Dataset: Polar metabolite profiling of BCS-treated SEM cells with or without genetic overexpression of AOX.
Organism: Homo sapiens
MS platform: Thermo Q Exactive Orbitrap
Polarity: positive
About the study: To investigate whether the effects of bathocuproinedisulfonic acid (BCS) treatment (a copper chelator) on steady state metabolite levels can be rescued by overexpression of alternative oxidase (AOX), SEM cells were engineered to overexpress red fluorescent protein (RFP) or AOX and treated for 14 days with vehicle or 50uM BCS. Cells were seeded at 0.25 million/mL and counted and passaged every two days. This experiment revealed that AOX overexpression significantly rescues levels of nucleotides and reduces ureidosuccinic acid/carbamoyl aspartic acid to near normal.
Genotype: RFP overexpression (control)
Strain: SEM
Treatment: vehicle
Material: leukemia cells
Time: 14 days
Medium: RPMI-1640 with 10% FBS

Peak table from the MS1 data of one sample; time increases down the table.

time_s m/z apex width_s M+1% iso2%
112 600.465 3.3e5 7 - -
112 688.513 2.7e5 7 - -
112 98.984 2.7e5 10 - -
112 438.970 2.6e5 6 - -
112 81.617 2.6e5 13 - -
112 778.529 2.4e5 10 - -
112 88.512 2.2e5 12 - -
112 89.951 2.2e5 7 - -
113 397.176 6.1e5 9 - -
113 267.171 5.4e5 10 - -
113 776.569 4.7e5 9 - -
113 275.111 4.3e5 9 - -
113 184.069 4.2e5 13 - -
113 303.230 3.8e5 12 - -
113 755.565 3.2e5 19 - -
113 733.585 2.4e5 9 - -
113 78.779 1.8e5 7 - -
115 368.261 6.3e5 7 - -
115 308.278 5.1e5 10 - -
115 319.225 4.4e5 12 - -
115 322.293 4.3e5 6 - -
115 306.124 4.0e5 10 - -
115 265.179 3.8e5 10 - -
115 281.173 3.5e5 9 - -
115 415.209 3.0e5 6 - -
115 372.344 3.0e5 9 - -
115 817.642 3.0e5 15 - -
115 305.246 2.8e5 7 - -
115 409.278 2.6e5 10 - -
115 305.267 2.2e5 6 - -
115 729.584 2.2e5 13 - -
116 294.225 5.9e5 9 - -
116 277.200 5.4e5 9 - -
116 205.158 5.3e5 12 - -
116 354.246 5.3e5 7 - -
116 291.252 3.6e5 9 - -
116 267.194 3.5e5 12 - -
116 402.188 3.3e5 7 - -
116 825.650 2.8e5 18 - -
116 78.173 2.1e5 15 - -
117 106.013 6.3e5 6 - -
117 260.164 5.7e5 10 - -
117 689.550 5.7e5 9 - -
117 162.076 4.8e5 9 - -
117 310.221 4.5e5 7 - -
117 101.059 4.2e5 12 - -
117 811.660 4.1e5 15 - -
117 460.201 3.9e5 10 - -
117 78.285 3.9e5 12 - -
117 749.612 3.7e5 18 - -
117 717.583 3.5e5 13 - -
117 972.725 3.4e5 15 - -
117 292.108 3.3e5 6 - -
117 316.210 3.3e5 9 - -
117 213.148 3.0e5 9 - -
117 115.075 2.6e5 24 - -
117 353.076 2.6e5 6 - -
119 279.179 5.8e5 6 - -
119 501.113 5.5e5 10 - -
119 235.153 5.3e5 9 - -
119 296.205 4.2e5 6 - -
119 787.658 3.9e5 19 - -
119 278.093 3.7e5 10 - -
119 290.170 3.6e5 9 - -
119 367.266 3.4e5 7 - -
119 237.184 2.8e5 12 - -
119 269.137 2.7e5 7 - -
119 359.147 2.6e5 12 - -
119 233.174 2.2e5 9 - -
119 137.096 2.2e5 13 - -
119 300.215 1.6e5 7 - -
120 211.169 6.7e5 10 - -
120 209.153 6.6e5 10 - -
120 326.252 6.5e5 7 - -
120 158.153 6.1e5 19 - -
120 117.091 5.5e5 9 - -
120 370.277 5.2e5 9 - -
120 255.158 5.0e5 6 - -
120 167.106 4.6e5 9 - -
120 185.117 3.2e5 6 - -
120 221.138 3.2e5 6 - -
120 272.185 2.9e5 10 - -
120 256.226 2.9e5 12 - -
120 330.335 2.8e5 12 - -
120 181.122 2.6e5 9 - -
120 225.195 2.6e5 12 - -
120 165.054 2.5e5 9 - -
120 197.153 2.4e5 9 - -
120 680.471 2.1e5 57 - -
120 171.101 2.1e5 7 - -
120 256.153 2.1e5 12 - -
120 243.158 1.9e5 10 - -
120 267.158 1.9e5 7 - -
120 541.145 1.9e5 9 - -
120 202.143 1.9e5 7 - -
120 141.091 1.9e5 7 - -
120 302.195 1.8e5 9 - -
120 502.292 1.8e5 6 - -
120 131.162 1.3e5 37 - -
122 378.985 6.3e5 7 - -
